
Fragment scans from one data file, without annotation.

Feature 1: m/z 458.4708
140.072   1.00
242.048   0.58
248.093   0.52
228.089   0.52
439.175   0.47
266.105   0.40
193.051   0.33
429.169   0.22
223.095   0.16
236.090   0.14

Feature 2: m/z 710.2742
676.267   1.00
461.207   0.44
572.108   0.29
693.191   0.21
516.119   0.17
672.161   0.12

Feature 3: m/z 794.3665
265.155   1.00
548.087   0.16
532.093   0.10
450.130   0.04
602.004   0.03

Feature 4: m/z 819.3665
265.155   1.00
455.202   0.50

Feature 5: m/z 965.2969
394.232   1.00
965.296   0.95
717.206   0.34
867.224   0.16

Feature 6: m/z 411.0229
211.909   1.00
226.975   0.22

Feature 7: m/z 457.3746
411.215   1.00
140.072   0.61
455.207   0.56
310.132   0.50
248.093   0.32
357.132   0.24
360.143   0.18
429.169   0.13
413.143   0.12
431.155   0.09

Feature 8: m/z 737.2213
548.087   1.00
550.099   0.87
676.267   0.80
532.093   0.63
450.130   0.25
602.004   0.21
466.077   0.17
617.157   0.10
635.169   0.05

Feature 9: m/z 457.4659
423.216   1.00
411.215   0.54
347.162   0.14
411.157   0.14
357.132   0.13
426.153   0.07
393.202   0.05
234.077   0.04
414.227   0.04
192.100   0.03

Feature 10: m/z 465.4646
455.207   1.00
214.052   0.11
443.177   0.09
461.193   0.08
256.063   0.08

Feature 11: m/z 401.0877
295.953   1.00
257.058   0.54

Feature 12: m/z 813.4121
245.186   1.00
411.212   0.10

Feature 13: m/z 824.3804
411.212   1.00
328.222   0.25
582.125   0.22
391.099   0.16
580.109   0.14
815.160   0.12
494.203   0.11
484.091   0.07
564.116   0.06
566.129   0.05

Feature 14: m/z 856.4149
411.212   1.00
302.207   0.28
391.099   0.16
580.109   0.14
564.116   0.06
791.149   0.05
773.133   0.03

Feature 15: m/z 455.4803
423.216   1.00
347.162   0.14
411.157   0.14
452.149   0.08
426.153   0.07
234.077   0.04
414.227   0.04
192.100   0.03

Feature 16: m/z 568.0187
286.092   1.00
467.979   0.07

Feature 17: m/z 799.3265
245.186   1.00
411.212   0.10

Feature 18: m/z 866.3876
245.186   1.00

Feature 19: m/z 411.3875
264.124   1.00
405.204   0.96
347.162   0.56
357.132   0.51
360.143   0.37
393.202   0.19
234.077   0.15
192.100   0.12
390.154   0.10
406.139   0.09

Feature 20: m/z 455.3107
423.216   1.00
264.124   0.25
405.204   0.24
347.162   0.14
452.149   0.08
426.153   0.07
234.077   0.04
192.100   0.03

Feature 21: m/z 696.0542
596.014   1.00

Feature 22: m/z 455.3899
423.216   1.00
411.215   0.54
264.124   0.25
405.204   0.24
347.162   0.14
411.157   0.14
357.132   0.13
360.143   0.10
452.149   0.08
426.153   0.07

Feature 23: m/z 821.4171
245.186   1.00

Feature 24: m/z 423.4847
292.119   1.00
206.083   0.15
294.134   0.09
258.080   0.09

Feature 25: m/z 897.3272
850.540   1.00

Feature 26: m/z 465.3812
449.192   1.00
184.062   0.48
237.105   0.22
461.172   0.04

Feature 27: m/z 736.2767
636.253   1.00
665.250   0.90
491.129   0.42
715.237   0.32
693.251   0.29
702.109   0.28
678.276   0.18
160.133   0.14
711.257   0.13
477.011   0.07

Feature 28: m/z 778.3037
245.187   1.00
778.303   0.23
704.302   0.03
265.155   0.03

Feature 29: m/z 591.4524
459.199   1.00
441.188   0.87
361.051   0.06
409.020   0.05

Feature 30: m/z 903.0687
463.028   1.00

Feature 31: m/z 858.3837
245.187   1.00
329.150   0.05

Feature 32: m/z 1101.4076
982.583   1.00

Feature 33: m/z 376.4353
368.142   1.00
260.093   0.70
112.076   0.21
319.069   0.03

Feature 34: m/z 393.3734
376.177   1.00
368.142   0.38
112.076   0.08

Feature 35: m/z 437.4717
262.109   1.00
376.177   0.64
228.089   0.26
368.142   0.24
393.203   0.24
324.147   0.20
306.134   0.18
357.131   0.14
193.051   0.11
394.133   0.08

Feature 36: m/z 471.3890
262.109   1.00
228.089   0.26
368.142   0.24
324.147   0.20
357.131   0.14

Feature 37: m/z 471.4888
262.109   1.00
228.089   0.26
368.142   0.24
324.147   0.20
306.134   0.18
357.131   0.14

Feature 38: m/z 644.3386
406.096   1.00

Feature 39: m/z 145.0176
145.017   1.00
116.014   0.90

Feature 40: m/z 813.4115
328.223   1.00
359.229   0.96
781.387   0.43
809.297   0.38
247.192   0.07

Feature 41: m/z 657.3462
631.245   1.00
583.390   0.42
384.166   0.05

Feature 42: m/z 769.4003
769.400   1.00
667.256   0.41
686.267   0.03
496.217   0.02

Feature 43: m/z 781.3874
570.044   1.00
781.387   0.29
490.086   0.27
582.128   0.13

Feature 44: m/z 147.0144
116.014   1.00

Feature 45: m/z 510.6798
350.124   1.00
250.071   0.86
86.097   0.35
300.219   0.19
123.117   0.14
161.051   0.12
72.081   0.07
187.040   0.05

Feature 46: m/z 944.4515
454.177   1.00
366.202   0.53
368.159   0.31
896.582   0.06

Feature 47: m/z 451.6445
350.124   1.00
196.084   0.57
300.219   0.19
322.112   0.16
331.132   0.16
123.117   0.14
72.081   0.07
187.040   0.05

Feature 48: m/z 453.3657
136.064   1.00
451.208   0.74
414.152   0.23
422.157   0.19
206.082   0.16
442.175   0.11
432.159   0.10
450.159   0.09
320.114   0.08
409.197   0.06

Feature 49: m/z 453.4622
136.064   1.00
206.082   0.16
433.197   0.12
432.159   0.10
450.159   0.09
320.114   0.08
409.197   0.06
430.139   0.05
363.190   0.04
329.084   0.03

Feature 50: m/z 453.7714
136.064   1.00
206.082   0.16
433.197   0.12
432.159   0.10
450.159   0.09
320.114   0.08
449.192   0.07
409.197   0.06
388.168   0.06
430.139   0.05

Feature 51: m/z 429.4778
207.027   1.00
246.051   0.13

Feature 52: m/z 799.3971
304.166   1.00
570.044   0.04

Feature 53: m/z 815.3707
205.097   1.00
279.170   0.96
297.126   0.21

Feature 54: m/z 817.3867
304.166   1.00
279.170   0.07

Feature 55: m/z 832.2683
516.183   1.00
559.191   0.76
459.138   0.45
523.174   0.26
493.216   0.25
509.085   0.23
520.206   0.15
537.209   0.13
416.131   0.12
541.179   0.12

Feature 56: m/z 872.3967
304.166   1.00
205.097   0.08
279.170   0.07

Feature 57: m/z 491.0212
431.030   1.00
328.974   0.48
345.977   0.46
361.972   0.30
287.972   0.21
259.977   0.21
278.011   0.15
271.977   0.15
243.984   0.14
414.026   0.13

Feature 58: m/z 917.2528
304.166   1.00
279.170   0.07

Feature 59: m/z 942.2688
205.097   1.00
279.170   0.96
297.126   0.21

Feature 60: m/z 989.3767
559.190   1.00
454.177   0.63
488.170   0.47
533.145   0.41
989.375   0.41
